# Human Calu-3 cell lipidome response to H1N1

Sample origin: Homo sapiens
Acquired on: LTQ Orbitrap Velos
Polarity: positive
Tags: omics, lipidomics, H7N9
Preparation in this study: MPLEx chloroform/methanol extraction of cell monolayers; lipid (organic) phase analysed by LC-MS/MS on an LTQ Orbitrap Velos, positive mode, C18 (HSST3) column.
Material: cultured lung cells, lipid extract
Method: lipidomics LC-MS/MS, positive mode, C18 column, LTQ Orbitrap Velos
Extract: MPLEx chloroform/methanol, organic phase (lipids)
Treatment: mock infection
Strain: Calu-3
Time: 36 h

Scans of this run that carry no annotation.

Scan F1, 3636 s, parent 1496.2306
(720.646, 9)
(721.634, 11)
(722.744, 3)
(746.685, 10)
(747.733, 12)
(748.675, 100)
(749.734, 12)
(750.760, 4)
(761.741, 3)
(762.722, 18)
(763.736, 2)
(774.681, 13)
(775.692, 15)
(776.741, 5)
(904.761, 2)
(931.722, 9)
(1436.281, 2)
(1437.384, 4)

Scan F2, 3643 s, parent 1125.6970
(538.405, 2)
(565.296, 3)
(843.525, 7)
(899.595, 27)
(955.639, 63)
(1011.657, 100)
(1012.632, 3)
(1067.778, 47)
(1090.017, 2)
(1103.855, 4)
(1107.629, 7)
(1108.260, 2)

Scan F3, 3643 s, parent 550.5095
(99.129, 21)
(107.049, 100)
(108.052, 37)
(108.859, 21)
(117.872, 18)
(149.060, 67)
(150.063, 61)
(160.958, 19)
(184.074, 100)
(279.064, 21)
(295.239, 22)
(299.896, 23)
(303.324, 20)
(334.968, 28)
(462.061, 22)

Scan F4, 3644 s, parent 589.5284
(245.069, 28)
(249.032, 25)
(266.083, 65)
(277.217, 36)
(281.256, 18)
(291.158, 41)
(310.329, 73)
(350.413, 59)
(352.330, 62)
(477.321, 36)
(517.588, 27)
(571.581, 100)
(572.863, 49)

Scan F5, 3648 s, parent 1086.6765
(267.997, 19)
(330.987, 29)
(400.215, 42)
(464.518, 40)
(470.108, 23)
(483.419, 45)
(498.548, 17)
(500.696, 28)
(702.786, 32)
(724.607, 22)
(770.854, 25)
(789.770, 89)
(999.474, 38)
(1013.750, 18)
(1043.051, 29)
(1060.490, 33)
(1069.727, 100)
(1070.814, 33)

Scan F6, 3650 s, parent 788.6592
(184.075, 100)
(348.983, 13)
(505.286, 16)
(676.395, 11)
(731.287, 33)
(732.284, 78)
(770.684, 5)

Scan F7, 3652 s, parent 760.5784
(165.918, 3)
(184.021, 100)
(184.801, 4)
(203.984, 3)
(589.768, 4)
(701.653, 6)
(742.530, 10)

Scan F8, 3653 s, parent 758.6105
(184.123, 100)
(315.202, 13)
(365.232, 4)
(391.024, 11)
(504.355, 6)
(505.691, 7)
(534.369, 11)
(577.440, 4)
(589.630, 47)
(613.522, 4)
(618.079, 3)
(635.791, 7)
(699.590, 4)
(741.087, 9)

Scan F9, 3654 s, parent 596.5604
(269.071, 25)
(343.385, 19)
(386.345, 68)
(441.153, 17)
(473.265, 55)
(508.291, 52)
(541.221, 38)
(554.427, 100)
(572.362, 20)
(578.000, 46)
(579.350, 42)
(586.130, 67)

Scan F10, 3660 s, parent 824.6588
(184.008, 100)
(683.636, 60)
(764.669, 3)
(765.644, 23)
(781.636, 2)

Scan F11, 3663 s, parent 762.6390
(184.083, 100)
(296.364, 12)
(322.320, 25)
(458.367, 5)
(552.107, 11)
(578.357, 10)
(638.583, 20)
(639.599, 47)
(664.847, 16)
(720.076, 5)
(720.779, 14)
(735.640, 14)
(742.647, 17)
(760.690, 10)

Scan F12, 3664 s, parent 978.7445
(632.700, 2)
(633.841, 5)
(634.673, 14)
(635.767, 6)
(636.667, 10)
(637.716, 2)
(653.681, 3)
(654.886, 4)
(725.644, 4)
(796.624, 14)
(797.640, 2)
(855.544, 5)
(958.978, 2)
(960.776, 100)
(962.096, 3)
(978.740, 11)

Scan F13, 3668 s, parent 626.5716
(146.922, 17)
(200.135, 12)
(264.283, 46)
(268.282, 14)
(278.306, 67)
(306.361, 8)
(326.950, 13)
(342.277, 18)
(361.112, 8)
(369.951, 19)
(380.653, 13)
(387.394, 19)
(388.244, 13)
(389.893, 6)
(470.431, 8)
(528.763, 7)
(591.676, 28)
(608.771, 100)

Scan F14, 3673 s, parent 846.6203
(95.085, 2)
(120.966, 17)
(121.101, 2)
(125.000, 4)
(146.982, 32)
(164.008, 33)
(184.073, 100)
(185.077, 12)
(186.077, 9)
(397.368, 7)
(463.221, 3)
(641.585, 12)
(661.609, 8)
(663.568, 32)
(683.597, 13)
(705.578, 65)
(787.560, 45)
(803.556, 7)

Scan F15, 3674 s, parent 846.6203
(389.274, 8)
(463.068, 7)
(492.506, 7)
(589.535, 5)
(590.561, 5)
(592.490, 3)
(620.618, 6)
(635.397, 3)
(663.580, 8)
(664.517, 3)
(705.635, 25)
(723.486, 9)
(748.491, 14)
(765.720, 4)
(787.676, 100)
(803.662, 32)
(813.670, 4)
(829.292, 4)

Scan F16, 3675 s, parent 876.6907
(184.049, 100)
(304.188, 11)
(388.327, 9)
(492.337, 11)
(536.501, 9)
(566.348, 17)
(626.350, 15)
(637.354, 9)
(638.402, 20)
(693.110, 31)
(693.744, 22)
(737.535, 15)
(751.522, 10)
(795.293, 9)
(817.701, 23)
(839.694, 13)
(858.814, 30)
(859.636, 20)

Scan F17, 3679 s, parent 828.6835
(184.018, 100)
(185.008, 19)
(185.997, 3)
(490.523, 6)
(493.038, 4)
(504.315, 3)
(510.480, 3)
(536.676, 3)
(546.441, 5)
(562.253, 3)
(565.465, 3)
(591.728, 3)
(685.811, 4)
(687.062, 3)
(687.737, 18)
(769.688, 3)
(785.643, 4)
(819.420, 2)

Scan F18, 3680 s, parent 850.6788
(184.036, 77)
(564.494, 2)
(709.656, 100)
(791.673, 10)

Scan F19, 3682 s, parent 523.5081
(109.124, 6)
(127.167, 10)
(141.122, 15)
(249.258, 40)
(267.330, 49)
(359.235, 12)
(405.204, 15)
(454.356, 11)
(505.269, 5)
(523.516, 100)

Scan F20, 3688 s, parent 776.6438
(183.987, 100)
(184.997, 32)
(186.027, 14)
(591.669, 3)

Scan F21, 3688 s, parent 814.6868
(184.004, 100)
(184.999, 8)
(631.750, 2)
(755.637, 11)
(796.756, 17)

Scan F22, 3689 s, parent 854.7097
(184.049, 32)
(492.246, 2)
(504.408, 2)
(514.363, 3)
(524.450, 2)
(669.572, 3)
(671.518, 7)
(713.741, 18)
(794.680, 6)
(795.539, 100)
(796.581, 6)
(811.629, 12)
(815.971, 3)
(836.376, 8)
(837.448, 4)
(845.288, 4)
(846.321, 2)

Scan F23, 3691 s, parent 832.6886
(183.938, 65)
(355.151, 7)
(359.379, 12)
(387.306, 12)
(429.133, 10)
(446.367, 100)
(472.384, 40)
(474.404, 87)
(517.913, 6)
(647.641, 37)
(665.570, 6)
(691.694, 11)
(709.583, 6)
(773.193, 9)
(774.597, 16)
(789.732, 28)
(814.722, 37)
(823.160, 9)

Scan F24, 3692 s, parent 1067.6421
(96.915, 4)
(120.144, 4)
(206.783, 5)
(238.038, 4)
(330.960, 7)
(360.367, 5)
(389.036, 7)
(390.035, 38)
(490.886, 4)
(614.376, 4)
(664.874, 4)
(714.577, 5)
(787.326, 19)
(843.394, 92)
(899.456, 96)
(955.519, 100)
(1011.580, 19)
(1049.697, 4)

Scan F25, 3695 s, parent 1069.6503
(956.610, 4)
(957.609, 14)
(1012.683, 13)
(1013.642, 100)
(1014.662, 3)

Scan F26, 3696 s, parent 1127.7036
(547.781, 23)
(565.364, 15)
(618.915, 17)
(701.600, 24)
(712.673, 16)
(775.052, 16)
(809.595, 17)
(850.760, 17)
(887.653, 20)
(889.705, 26)
(916.282, 19)
(1067.785, 19)
(1069.306, 73)
(1070.072, 19)
(1074.781, 38)
(1082.088, 30)
(1089.752, 19)
(1109.833, 100)

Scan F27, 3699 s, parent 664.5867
(184.139, 3)
(311.269, 9)
(327.149, 2)
(341.329, 2)
(355.430, 2)
(381.433, 4)
(468.456, 3)
(551.451, 4)
(552.561, 12)
(578.786, 2)
(607.421, 11)
(608.340, 100)
(610.117, 3)
(621.688, 8)
(633.762, 5)
(646.654, 9)
(647.600, 3)

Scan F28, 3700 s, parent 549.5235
(149.087, 46)
(177.183, 86)
(275.188, 63)
(293.285, 100)
(297.316, 32)
(307.162, 35)
(313.246, 30)
(379.192, 63)
(492.942, 22)
(531.710, 41)

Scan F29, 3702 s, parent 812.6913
(184.073, 8)
(619.903, 3)
(620.789, 6)
(630.740, 18)
(631.690, 31)
(632.712, 100)
(633.744, 4)
(634.772, 9)
(648.704, 5)
(649.734, 15)
(650.703, 45)
(753.706, 16)

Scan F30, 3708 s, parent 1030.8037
(403.435, 33)
(426.357, 68)
(430.335, 25)
(494.190, 23)
(593.708, 37)
(723.607, 47)
(724.796, 26)
(802.718, 37)
(848.691, 42)
(893.524, 39)
(931.953, 29)
(968.198, 24)
(972.712, 46)
(994.196, 29)
(1001.324, 31)
(1011.964, 51)
(1012.774, 26)
(1013.994, 100)

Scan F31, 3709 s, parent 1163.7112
(389.943, 18)
(658.975, 58)
(659.689, 51)
(661.582, 22)
(676.690, 60)
(677.688, 100)
(775.893, 26)
(777.274, 29)
(828.077, 23)
(839.679, 29)
(881.230, 39)
(989.485, 20)
(1002.033, 36)
(1103.723, 73)
(1104.975, 35)
(1145.882, 40)
(1146.752, 26)
(1154.441, 22)

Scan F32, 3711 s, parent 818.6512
(184.015, 100)
(185.015, 25)
(186.022, 11)
(633.670, 11)
(635.772, 3)
(677.611, 2)
(720.785, 2)
(759.654, 23)
(775.545, 4)
(788.745, 3)
(800.697, 9)

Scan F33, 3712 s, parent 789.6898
(184.155, 24)
(343.150, 15)
(476.222, 13)
(505.304, 10)
(506.071, 4)
(519.374, 4)
(643.806, 13)
(665.644, 53)
(670.593, 15)
(733.312, 100)
(734.381, 26)
(760.914, 4)

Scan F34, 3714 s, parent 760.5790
(184.035, 100)
(364.278, 6)
(365.260, 7)
(366.342, 4)
(367.376, 2)
(368.374, 4)
(369.327, 3)
(392.309, 11)
(393.310, 16)
(394.306, 9)
(396.428, 3)
(619.685, 4)
(742.667, 6)

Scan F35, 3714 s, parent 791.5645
(184.049, 100)
(185.053, 52)
(294.149, 16)
(322.381, 53)
(323.310, 44)
(331.298, 15)
(348.380, 11)
(349.405, 19)
(376.332, 11)
(509.219, 11)
(606.633, 45)
(645.868, 20)
(650.721, 11)
(667.775, 26)
(693.464, 22)
(697.219, 19)
(748.615, 20)
(772.928, 17)

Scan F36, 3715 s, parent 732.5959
(184.181, 54)
(340.219, 10)
(363.167, 14)
(368.994, 8)
(392.311, 34)
(502.464, 29)
(508.473, 13)
(586.537, 14)
(591.570, 50)
(609.545, 40)
(675.563, 33)
(676.349, 64)
(677.500, 100)
(696.313, 60)
(714.599, 36)
(724.093, 35)

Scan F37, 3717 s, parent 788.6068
(184.123, 100)
(476.315, 4)
(505.237, 10)
(506.464, 13)
(665.458, 11)
(690.562, 13)
(732.397, 56)
(733.306, 16)
(760.303, 3)

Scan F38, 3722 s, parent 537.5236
(130.953, 9)
(137.104, 5)
(210.922, 14)
(216.227, 10)
(223.236, 7)
(255.047, 13)
(258.290, 10)
(269.154, 10)
(297.287, 27)
(331.658, 17)
(412.454, 5)
(423.510, 11)
(425.519, 10)
(439.452, 21)
(453.450, 16)
(467.421, 13)
(519.489, 100)
(520.262, 8)

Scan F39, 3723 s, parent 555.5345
(163.105, 31)
(270.286, 9)
(296.278, 18)
(313.261, 29)
(387.343, 28)
(472.805, 14)
(477.385, 6)
(499.416, 25)
(509.488, 30)
(510.205, 9)
(513.263, 14)
(520.520, 22)
(537.334, 100)
(537.968, 17)
(545.049, 36)
(547.469, 17)

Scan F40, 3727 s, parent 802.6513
(183.975, 100)
(185.068, 27)
(186.062, 8)
(759.664, 3)
(784.753, 7)

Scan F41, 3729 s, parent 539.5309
(95.086, 21)
(96.089, 8)
(97.101, 15)
(109.101, 12)
(110.105, 11)
(123.117, 10)
(154.968, 6)
(197.039, 6)
(197.044, 5)
(239.237, 9)
(240.238, 13)
(241.243, 9)
(298.278, 12)
(504.416, 7)
(539.528, 100)

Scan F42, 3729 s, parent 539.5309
(114.155, 12)
(137.118, 11)
(141.122, 56)
(155.032, 90)
(156.180, 38)
(225.243, 53)
(230.255, 21)
(239.270, 26)
(257.223, 42)
(263.331, 17)
(281.689, 100)
(298.253, 64)

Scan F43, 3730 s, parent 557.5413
(132.843, 15)
(370.203, 62)
(459.187, 28)
(472.287, 36)
(514.153, 30)
(539.365, 100)
(540.119, 42)
(552.060, 27)

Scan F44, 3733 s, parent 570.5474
(197.198, 75)
(205.172, 33)
(265.144, 87)
(388.238, 100)
(526.449, 82)
(552.368, 84)

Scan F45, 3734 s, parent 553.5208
(271.130, 9)
(283.295, 4)
(298.172, 15)
(369.142, 10)
(455.389, 16)
(480.116, 12)
(497.328, 100)
(498.552, 11)
(535.784, 8)
(543.805, 12)

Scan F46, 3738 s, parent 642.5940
(264.267, 8)
(314.385, 6)
(315.376, 5)
(340.304, 7)
(341.266, 5)
(342.297, 12)
(343.227, 9)
(369.366, 12)
(388.238, 12)
(389.355, 18)
(390.374, 9)
(453.277, 6)
(584.478, 5)
(607.615, 36)
(612.668, 6)
(624.678, 57)
(625.679, 35)
(642.602, 100)

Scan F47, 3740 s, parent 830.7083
(184.033, 24)
(462.283, 7)
(478.241, 26)
(488.178, 14)
(489.131, 8)
(490.166, 59)
(491.225, 19)
(492.461, 8)
(509.056, 23)
(517.378, 8)
(518.136, 36)
(528.444, 37)
(563.169, 17)
(578.553, 15)
(604.776, 9)
(606.703, 44)
(771.857, 26)
(787.722, 100)

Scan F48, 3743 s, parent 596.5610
(344.196, 15)
(400.228, 24)
(466.812, 22)
(540.437, 6)
(578.364, 100)
(579.909, 56)
(583.062, 16)

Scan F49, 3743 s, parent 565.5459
(110.012, 63)
(121.021, 51)
(123.129, 51)
(135.160, 53)
(137.038, 83)
(138.181, 50)
(149.190, 55)
(178.142, 43)
(192.170, 42)
(289.268, 54)
(299.193, 42)
(308.205, 64)
(309.280, 100)
(462.437, 55)
(476.967, 64)
(482.204, 57)
(548.353, 96)
(558.940, 46)

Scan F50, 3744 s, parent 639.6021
(283.268, 3)
(312.270, 4)
(367.351, 4)
(387.389, 100)
(415.361, 5)
(550.587, 5)
(619.744, 15)
(621.690, 5)

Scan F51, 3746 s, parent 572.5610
(193.233, 8)
(229.229, 12)
(237.262, 29)
(243.260, 22)
(263.241, 23)
(351.259, 10)
(385.263, 26)
(439.203, 20)
(447.346, 16)
(511.266, 13)
(531.505, 17)
(553.305, 32)
(555.418, 86)
(572.554, 100)

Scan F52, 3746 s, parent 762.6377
(183.984, 100)
(185.069, 9)
(281.124, 10)
(282.966, 26)
(284.159, 8)
(357.181, 9)
(430.106, 7)
(431.188, 12)
(433.194, 28)
(505.228, 20)
(506.147, 30)
(507.085, 21)
(577.536, 8)
(620.022, 8)
(620.670, 13)
(621.666, 55)
(639.709, 11)
(744.998, 12)

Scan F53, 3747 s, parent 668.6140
(266.284, 10)
(283.263, 3)
(284.295, 16)
(311.294, 4)
(384.384, 9)
(632.632, 8)
(650.644, 100)
(668.618, 3)

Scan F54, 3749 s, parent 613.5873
(217.209, 9)
(225.213, 14)
(263.267, 13)
(264.329, 24)
(265.306, 37)
(271.337, 11)
(281.337, 48)
(297.263, 100)
(299.277, 16)
(315.275, 20)
(343.292, 8)
(353.283, 12)
(355.240, 16)
(357.106, 16)
(358.095, 15)
(371.364, 52)
(373.301, 30)
(595.446, 21)

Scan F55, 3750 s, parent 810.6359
(264.327, 2)
(618.642, 7)
(630.659, 100)
(632.650, 12)
(648.661, 45)
(751.594, 9)
(792.750, 2)

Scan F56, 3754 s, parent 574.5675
(213.081, 30)
(238.184, 25)
(263.204, 45)
(272.201, 50)
(276.254, 44)
(280.096, 31)
(294.241, 51)
(319.317, 79)
(437.684, 61)
(478.693, 67)
(490.799, 34)
(498.654, 21)
(504.058, 53)
(518.743, 34)
(557.277, 97)
(562.385, 100)

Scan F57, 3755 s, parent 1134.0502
(330.111, 20)
(349.039, 19)
(452.404, 30)
(522.463, 34)
(539.444, 20)
(629.714, 25)
(800.782, 19)
(815.265, 22)
(823.224, 50)
(826.262, 35)
(842.638, 19)
(851.846, 28)
(863.313, 27)
(977.655, 28)
(1055.825, 37)
(1068.775, 19)
(1074.391, 49)
(1115.774, 100)

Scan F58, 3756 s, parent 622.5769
(177.210, 25)
(243.162, 24)
(312.366, 17)
(334.856, 35)
(363.193, 30)
(412.340, 32)
(471.531, 27)
(472.500, 18)
(530.016, 20)
(562.339, 55)
(565.168, 21)
(566.433, 70)
(574.631, 20)
(590.707, 19)
(604.686, 100)
(605.410, 98)
(610.033, 48)
(613.011, 21)

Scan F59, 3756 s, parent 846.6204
(183.972, 6)
(381.120, 4)
(465.380, 9)
(535.132, 6)
(643.563, 4)
(661.597, 4)
(663.403, 8)
(723.602, 37)
(748.575, 9)
(750.527, 5)
(785.345, 9)
(787.630, 100)
(790.580, 6)
(803.105, 4)
(803.935, 6)
(828.012, 8)
(828.724, 11)
(829.431, 7)

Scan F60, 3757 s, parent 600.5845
(252.268, 100)
(378.369, 4)
(583.577, 2)

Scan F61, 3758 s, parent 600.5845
(238.237, 52)
(297.275, 17)
(344.332, 25)
(366.395, 40)
(373.450, 18)
(376.421, 21)
(378.395, 27)
(387.396, 16)
(432.334, 17)
(445.505, 17)
(474.823, 36)
(502.589, 21)
(509.598, 16)
(555.669, 25)
(565.781, 29)
(583.504, 100)
(584.712, 19)
(590.309, 26)

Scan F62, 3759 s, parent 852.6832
(183.963, 100)
(185.030, 4)
(645.894, 3)
(668.883, 2)
(669.656, 5)
(711.789, 7)
(729.522, 3)
(754.718, 4)
(793.674, 25)
(808.059, 2)
(809.474, 2)
(834.659, 4)
(835.648, 2)

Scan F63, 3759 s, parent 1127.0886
(255.175, 12)
(499.502, 37)
(517.561, 21)
(531.481, 12)
(566.443, 12)
(619.507, 17)
(691.954, 18)
(737.302, 23)
(763.859, 19)
(814.930, 19)
(1068.919, 54)
(1071.960, 8)
(1081.365, 11)
(1092.816, 8)
(1101.662, 19)
(1103.668, 8)
(1109.913, 100)
(1119.877, 18)

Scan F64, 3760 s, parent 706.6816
(184.073, 100)
(185.076, 2)
(580.361, 5)

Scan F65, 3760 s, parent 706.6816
(184.126, 100)
(185.129, 10)
(366.264, 5)
(393.403, 4)
(409.446, 6)
(451.403, 5)
(454.378, 6)
(545.568, 7)
(565.710, 27)
(579.546, 29)
(580.385, 70)
(581.549, 17)
(601.618, 6)
(648.711, 9)
(671.453, 6)
(688.648, 10)
(689.555, 20)
(690.436, 7)

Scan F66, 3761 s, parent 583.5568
(313.286, 10)
(314.222, 25)
(315.259, 17)
(341.077, 4)
(565.573, 100)

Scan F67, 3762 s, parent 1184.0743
(390.056, 13)
(594.034, 22)
(621.387, 15)
(760.472, 13)
(773.599, 26)
(785.674, 17)
(796.721, 27)
(812.485, 33)
(841.904, 18)
(901.652, 35)
(1074.070, 32)
(1082.641, 15)
(1090.142, 17)
(1124.539, 51)
(1156.042, 22)
(1156.991, 27)
(1165.804, 13)
(1167.082, 100)

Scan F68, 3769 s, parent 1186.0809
(495.210, 24)
(581.422, 38)
(609.451, 23)
(792.347, 26)
(794.689, 25)
(801.184, 24)
(853.713, 56)
(897.689, 25)
(899.124, 21)
(929.511, 30)
(1021.568, 36)
(1024.850, 97)
(1057.144, 25)
(1099.948, 39)
(1126.182, 37)
(1150.874, 39)
(1167.952, 100)
(1168.637, 51)

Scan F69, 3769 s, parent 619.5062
(141.166, 13)
(155.175, 8)
(169.196, 21)
(183.226, 7)
(263.325, 18)
(275.224, 22)
(281.228, 52)
(291.257, 11)
(293.326, 28)
(303.233, 21)
(308.334, 9)
(309.362, 20)
(363.377, 13)
(379.369, 35)
(395.370, 9)
(527.546, 46)
(601.641, 100)
(602.525, 18)

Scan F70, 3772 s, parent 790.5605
(184.019, 100)
(185.055, 19)
(186.042, 8)
(409.345, 2)
(526.389, 3)
(605.532, 28)
(649.618, 2)
(731.598, 10)
(747.506, 5)
(772.695, 8)

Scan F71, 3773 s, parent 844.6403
(184.016, 100)
(185.065, 24)
(186.034, 9)
(510.708, 3)
(659.728, 60)
(703.709, 2)
(721.592, 2)
(746.699, 2)
(784.870, 3)
(785.676, 23)
(786.656, 5)
(801.660, 5)
(826.774, 6)

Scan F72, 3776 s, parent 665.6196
(280.152, 10)
(293.272, 8)
(296.164, 6)
(306.275, 10)
(310.267, 11)
(435.471, 6)
(519.333, 11)
(557.355, 4)
(607.341, 11)
(608.709, 33)
(609.444, 100)
(648.732, 4)
(662.746, 6)

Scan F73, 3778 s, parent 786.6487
(183.995, 100)
(392.354, 4)
(393.293, 7)
(460.299, 3)
(488.247, 10)
(504.319, 4)
(522.501, 3)
(603.691, 4)
(645.778, 19)
(727.608, 15)
(768.764, 9)

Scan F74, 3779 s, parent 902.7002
(184.032, 100)
(184.930, 3)
(592.540, 12)
(636.419, 3)
(717.759, 2)
(719.777, 4)
(761.667, 43)
(842.652, 7)
(843.692, 16)
(885.629, 4)
